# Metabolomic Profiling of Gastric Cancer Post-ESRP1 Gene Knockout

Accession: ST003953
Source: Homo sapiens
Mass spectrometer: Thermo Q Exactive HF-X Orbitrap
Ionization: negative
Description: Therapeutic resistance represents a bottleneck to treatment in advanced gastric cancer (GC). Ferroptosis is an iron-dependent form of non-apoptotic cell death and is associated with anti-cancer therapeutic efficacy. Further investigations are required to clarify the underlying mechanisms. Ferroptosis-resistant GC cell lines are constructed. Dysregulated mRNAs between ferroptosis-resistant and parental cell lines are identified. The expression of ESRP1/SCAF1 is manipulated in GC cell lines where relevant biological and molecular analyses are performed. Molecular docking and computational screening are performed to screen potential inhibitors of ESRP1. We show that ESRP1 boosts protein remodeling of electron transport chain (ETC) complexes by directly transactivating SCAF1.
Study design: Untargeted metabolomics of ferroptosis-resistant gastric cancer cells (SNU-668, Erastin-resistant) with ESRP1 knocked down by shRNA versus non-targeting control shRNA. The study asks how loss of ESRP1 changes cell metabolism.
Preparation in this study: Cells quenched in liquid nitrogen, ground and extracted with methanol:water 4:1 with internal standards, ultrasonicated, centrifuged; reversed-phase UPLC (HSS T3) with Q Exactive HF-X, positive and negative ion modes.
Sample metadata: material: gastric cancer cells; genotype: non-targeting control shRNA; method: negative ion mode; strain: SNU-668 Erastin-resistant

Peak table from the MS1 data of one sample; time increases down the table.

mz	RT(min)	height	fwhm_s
234.044	0.48	1.7e6	2
300.049	0.48	1.6e6	3
205.082	0.48	1.4e6	2
229.011	0.48	1.3e6	11
232.093	0.48	1.2e6	3
219.978	0.48	1.2e6	2
248.021	0.48	1.1e6	2
189.034	0.48	1.1e6	2
701.987	0.48	9.8e5	2
152.995	0.48	9.8e5	2
290.005	0.48	9.4e5	2
157.061	0.48	9.2e5	2
352.005	0.48	9.1e5	2
244.022	0.48	9.1e5	2
175.085	0.48	8.5e5	2
361.919	0.48	8.3e5	2
367.979	0.48	7.6e5	1
227.983	0.48	7.0e5	2
138.914	0.48	6.9e5	10
137.891	0.48	6.5e5	2
281.978	0.48	6.2e5	2
310.021	0.48	6.1e5	2
402.994	0.48	5.2e5	3
324.093	0.48	5.0e5	2
305.979	0.48	4.8e5	4
128.891	0.48	4.2e5	3
201.801	0.48	4.1e5	3
362.965	0.48	4.0e5	5
378.012	0.48	3.8e5	2
142.974	0.49	2.7e6	12
120.011	0.49	2.3e6	2
523.075	0.49	1.4e6	2
346.991	0.49	1.4e6	10
644.029	0.49	1.3e6	2
686.014	0.49	1.1e6	2
579.026	0.49	1.0e6	3
268.086	0.49	8.2e5	2
726.032	0.49	8.0e5	2
585.076	0.49	7.7e5	2
748.013	0.49	7.5e5	2
428.026	0.49	7.0e5	2
439.085	0.49	6.3e5	3
209.066	0.49	6.2e5	2
533.104	0.49	4.7e5	2
187.019	0.50	1.8e6	2
343.994	0.50	1.4e6	3
366.057	0.50	1.0e6	2
96.965	0.50	7.6e5	6
291.083	0.50	5.1e5	2
321.206	0.51	2.6e6	2
203.067	0.51	2.2e6	3
233.077	0.51	1.6e6	4
269.054	0.51	1.5e6	3
426.022	0.51	1.4e6	3
260.089	0.51	1.3e6	4
159.077	0.51	9.0e5	2
201.135	0.51	8.1e5	2
189.087	0.51	7.1e5	3
216.098	0.51	6.6e5	3
130.061	0.51	5.2e5	2
540.053	0.51	3.1e6	2
322.044	0.51	2.7e6	2
380.987	0.51	2.3e6	2
105.018	0.51	2.0e6	5
347.074	0.51	1.6e6	2
266.070	0.51	1.2e6	2
442.987	0.51	1.0e6	2
261.073	0.51	9.8e5	3
211.001	0.51	9.2e5	8
613.138	0.51	8.8e5	3
114.055	0.51	8.5e5	7
274.104	0.51	7.4e5	5
247.093	0.51	6.8e5	6
402.968	0.51	6.5e5	3
230.114	0.51	5.4e5	3
396.960	0.51	4.6e5	2
157.025	0.52	2.1e6	7
199.037	0.52	1.8e6	2
173.092	0.52	1.4e6	3
384.032	0.52	1.0e6	2
404.014	0.52	9.6e5	3
134.046	0.52	9.1e5	4
322.114	0.52	8.4e5	5
347.040	0.52	7.6e5	3
663.084	0.52	6.3e5	2
420.009	0.52	5.8e5	4
203.103	0.52	5.2e5	3
482.009	0.52	4.7e5	2
685.066	0.52	4.6e5	2
228.099	0.52	4.1e5	2
132.922	0.52	3.6e5	5
149.045	0.52	3.3e5	2
303.050	0.53	3.6e6	3
110.024	0.53	1.9e6	5
305.047	0.53	1.2e6	5
289.068	0.53	1.1e6	2
344.032	0.53	1.1e6	7
192.989	0.53	8.2e5	3
386.016	0.53	7.7e5	6
200.056	0.53	7.2e5	2
122.024	0.53	4.3e5	3
152.034	0.53	4.3e5	5
229.048	0.53	4.1e5	4
288.922	0.54	1.0e6	6
136.027	0.54	9.6e5	6
286.925	0.54	9.5e5	7
108.019	0.54	7.0e5	5
332.798	0.54	4.6e5	7
172.010	0.54	4.1e5	5
482.707	0.54	4.0e5	7
270.845	0.55	2.2e6	9
272.842	0.55	2.0e6	9
334.842	0.55	1.3e6	9
328.804	0.55	9.1e5	4
112.022	0.55	7.2e5	6
366.790	0.55	6.8e5	7
129.018	0.55	6.7e5	7
422.752	0.55	6.6e5	4
468.777	0.55	5.4e5	11
216.880	0.55	5.3e5	9
250.948	0.55	4.7e5	5
302.101	0.55	4.4e5	6
94.942	0.55	4.4e5	4
410.772	0.55	4.2e5	9
207.836	0.55	3.7e5	3
214.883	0.55	3.0e6	9
172.898	0.55	2.9e6	10
348.819	0.55	2.3e6	6
332.845	0.55	2.1e6	5
228.860	0.55	1.9e6	9
350.816	0.55	1.8e6	6
276.884	0.55	1.3e6	10
408.774	0.55	1.2e6	5
230.857	0.55	1.2e6	9
406.778	0.55	1.1e6	4
283.068	0.55	9.7e5	6
256.876	0.55	8.1e5	6
390.804	0.55	8.0e5	4
364.793	0.55	7.7e5	12
238.025	0.55	6.9e5	5
190.017	0.55	6.8e5	5
80.962	0.55	5.5e5	7
248.863	0.55	5.1e5	9
348.988	0.55	4.8e5	9
354.827	0.55	4.5e5	3
352.814	0.55	4.5e5	6
199.967	0.55	4.1e5	8
428.759	0.55	3.9e5	2
515.911	0.55	3.9e5	3
459.949	0.55	3.7e5	5
413.924	0.55	3.5e5	3
80.975	0.55	3.2e5	3
290.861	0.56	2.3e6	11
98.973	0.56	1.9e6	6
112.039	0.56	1.3e6	5
292.858	0.56	9.2e5	9
116.034	0.56	8.2e5	5
252.905	0.56	7.5e5	4
392.801	0.56	7.0e5	6
399.994	0.56	6.8e5	3
246.109	0.56	6.6e5	7
411.926	0.56	6.4e5	4
345.945	0.56	5.9e5	7
132.002	0.56	5.8e5	8
187.072	0.56	5.6e5	3
396.842	0.56	5.0e5	4
358.018	0.56	3.8e5	4
290.919	0.56	3.6e5	4
486.749	0.56	3.6e5	3
98.024	0.56	3.1e5	2
213.944	0.56	2.9e5	3
116.071	0.57	2.9e6	13
251.989	0.57	1.9e6	5
318.876	0.57	1.4e6	4
410.819	0.57	1.3e6	5
190.972	0.57	1.2e6	6
259.971	0.57	1.0e6	5
456.846	0.57	8.9e5	4
160.061	0.57	8.7e5	4
185.993	0.57	7.8e5	5
237.988	0.57	7.5e5	4
457.952	0.57	6.9e5	6
188.056	0.57	6.4e5	3
288.120	0.57	6.0e5	5
470.775	0.57	5.3e5	4
331.126	0.57	4.8e5	4
302.899	0.57	4.3e5	6
111.008	0.57	3.7e5	3
191.019	0.58	3.0e6	4
136.891	0.58	2.9e6	4
342.044	0.58	1.9e6	5
175.035	0.58	1.8e6	4
180.066	0.58	1.8e6	6
394.845	0.58	1.3e6	5
408.991	0.58	1.0e6	5
448.017	0.58	9.9e5	6
330.879	0.58	9.5e5	4
378.012	0.58	9.2e5	4
434.864	0.58	8.0e5	2
218.066	0.58	7.7e5	4
404.053	0.58	7.6e5	2
199.072	0.58	7.4e5	4
230.007	0.58	6.9e5	6
439.085	0.58	5.8e5	4
137.891	0.58	5.1e5	4
72.992	0.58	5.0e5	4
385.963	0.58	4.7e5	2
247.994	0.58	4.5e5	4
315.981	0.58	4.1e5	4
229.022	0.58	3.3e5	3
130.050	0.59	3.6e6	5
314.905	0.59	2.8e6	4
198.917	0.59	2.5e6	5
341.038	0.59	2.5e6	3
147.029	0.59	2.2e6	5
352.861	0.59	2.1e6	5
92.024	0.59	2.0e6	7
302.051	0.59	1.9e6	4
153.868	0.59	1.8e6	6
155.865	0.59	1.3e6	6
244.023	0.59	1.2e6	4
252.973	0.59	1.2e6	5
426.035	0.59	1.1e6	3
303.083	0.59	9.4e5	5
231.999	0.59	8.4e5	4
472.819	0.59	7.7e5	4
152.022	0.59	7.6e5	5
365.050	0.59	7.5e5	3
240.051	0.59	7.3e5	5
473.926	0.59	5.5e5	5
158.925	0.59	5.2e5	9
193.815	0.59	4.7e5	4
300.025	0.59	4.5e5	4
173.004	0.59	2.4e6	6
71.013	0.59	1.1e6	16
343.994	0.59	1.0e6	7
587.029	0.59	8.1e5	9
293.999	0.59	7.7e5	5
338.988	0.59	6.9e5	8
292.923	0.59	5.7e5	3
316.012	0.59	5.5e5	6
387.010	0.59	5.5e5	5
463.990	0.59	4.8e5	6
192.969	0.59	4.0e5	4
585.076	0.59	3.7e5	4
312.948	0.60	4.9e5	4
275.017	0.60	4.4e5	6
628.055	0.61	3.7e6	9
216.919	0.61	1.2e6	6
748.014	0.61	8.5e5	5
98.955	0.61	7.5e5	14
742.006	0.61	4.6e5	7
303.094	0.61	4.3e5	14
336.877	0.61	3.0e5	3
91.030	0.61	2.9e5	13
402.994	0.62	1.5e6	12
726.032	0.62	1.3e6	4
154.918	0.62	6.8e5	8
763.988	0.62	5.7e5	4
686.013	0.62	4.8e5	9
121.028	0.62	3.9e5	11
206.938	0.62	3.5e5	15
199.804	0.63	3.6e6	6
164.835	0.63	2.3e6	8
266.942	0.63	5.1e5	10
300.749	0.63	3.3e5	4
629.058	0.63	8.3e5	8
158.846	0.63	5.6e5	3
204.941	0.63	4.5e5	18
322.114	0.63	3.6e5	4
140.917	0.63	3.3e5	3
201.801	0.64	7.3e5	5
184.944	0.64	6.0e5	15
231.031	0.64	5.8e5	4
448.003	0.64	4.4e5	8
118.930	0.65	2.9e5	7
426.021	0.66	3.6e6	10
701.987	0.66	4.4e5	6
380.987	0.67	1.3e6	6
418.943	0.67	2.9e5	3
688.011	0.67	2.9e5	4
129.055	0.67	2.8e5	6
324.032	0.67	2.8e6	5
421.005	0.67	7.3e5	10
208.973	0.67	6.2e5	12
396.960	0.67	4.2e5	4
274.970	0.67	3.2e5	9
192.969	0.67	3.1e5	4
155.009	0.68	2.7e6	5
644.029	0.68	1.1e6	10
382.984	0.68	4.4e5	5
194.973	0.68	3.4e5	10
212.968	0.70	2.9e5	4
613.138	0.70	1.0e6	4
182.946	0.70	7.1e5	14
244.947	0.70	5.4e5	10
122.893	0.70	4.7e5	6
193.815	0.70	4.1e5	3
215.886	0.71	9.2e5	11
442.016	0.71	6.7e5	9
616.982	0.71	5.3e5	13
535.036	0.71	4.5e5	9
135.002	0.71	3.2e5	4
601.008	0.72	1.1e6	16
742.066	0.72	9.5e5	3
622.989	0.72	5.4e5	8
620.019	0.72	5.0e5	5
96.965	0.72	4.6e5	9
132.899	0.72	3.8e5	12
128.959	0.72	3.0e5	5
157.862	0.73	9.1e5	7
237.002	0.73	8.9e5	9
146.970	0.73	7.8e5	9
159.859	0.73	6.5e5	8
192.975	0.73	6.4e5	16
238.999	0.73	4.5e5	9
244.968	0.73	4.4e5	7
134.864	0.73	4.0e5	4
213.889	0.74	1.5e6	7
404.013	0.74	7.3e5	3
588.074	0.74	5.3e5	3
444.032	0.74	5.0e5	2
466.013	0.74	4.4e5	3
153.029	0.74	3.0e5	2
148.967	0.74	3.0e5	17
390.115	0.74	2.9e5	4
663.084	0.74	2.2e6	5
384.032	0.74	1.9e6	4
685.066	0.74	9.2e5	6
482.008	0.74	7.9e5	3
400.005	0.74	6.0e5	4
171.946	0.74	5.4e5	11
196.894	0.74	4.9e5	6
435.982	0.74	4.2e5	3
253.981	0.74	3.8e5	6
273.093	0.74	2.8e5	5
186.045	0.75	3.4e6	10
243.968	0.75	3.0e6	10
179.055	0.75	2.5e6	8
347.039	0.75	2.2e6	3
420.009	0.75	1.3e6	4
224.957	0.75	1.1e6	14
164.953	0.75	1.1e6	12
231.999	0.75	7.6e5	4
294.000	0.75	6.0e5	2
291.057	0.75	6.0e5	7
115.020	0.75	5.5e5	6
261.073	0.75	5.3e5	3
457.964	0.75	4.1e5	4
228.098	0.75	3.9e5	6
90.011	0.75	3.6e5	14
165.055	0.75	3.6e5	10
404.131	0.75	3.0e5	4
422.006	0.75	2.9e5	6
130.050	0.76	2.8e6	8
99.925	0.76	1.4e6	12
463.991	0.76	5.0e5	4
231.967	0.76	5.0e5	7
247.031	0.76	4.1e5	7
256.094	0.76	3.0e5	3
188.949	0.76	2.9e5	9
162.956	0.77	2.7e6	15
344.032	0.77	2.5e6	5
272.089	0.77	2.1e6	16
217.011	0.77	2.0e6	9
386.017	0.77	1.1e6	4
363.035	0.77	1.1e6	8
426.035	0.77	8.0e5	5
388.013	0.77	4.1e5	5
114.933	0.77	3.5e5	18
606.045	0.77	2.8e5	8
148.043	0.78	3.4e6	7
448.017	0.78	6.4e5	4
404.053	0.78	5.9e5	6
258.996	0.78	4.4e5	10
114.055	0.78	3.6e5	15
178.920	0.78	3.3e5	10
304.078	0.78	2.9e5	6
89.027	0.78	2.6e6	10
225.062	0.78	1.0e6	12
172.985	0.78	4.7e5	8
167.020	0.78	4.2e5	7
446.060	0.78	3.5e5	10
154.880	0.78	2.9e5	9
119.946	0.79	7.0e5	22
401.990	0.79	6.0e5	6
638.963	0.79	4.1e5	13
385.016	0.79	3.2e5	7
698.077	0.81	4.4e5	4
157.011	0.82	2.7e6	16
662.101	0.82	1.3e6	7
305.003	0.82	3.0e5	12
191.019	0.82	1.8e6	9
720.060	0.82	6.6e5	7
760.078	0.82	5.0e5	9
132.945	0.83	2.5e6	3
576.029	0.83	3.2e5	8
82.971	0.84	1.6e6	7
147.048	0.84	3.1e5	9
214.048	0.85	6.4e5	20
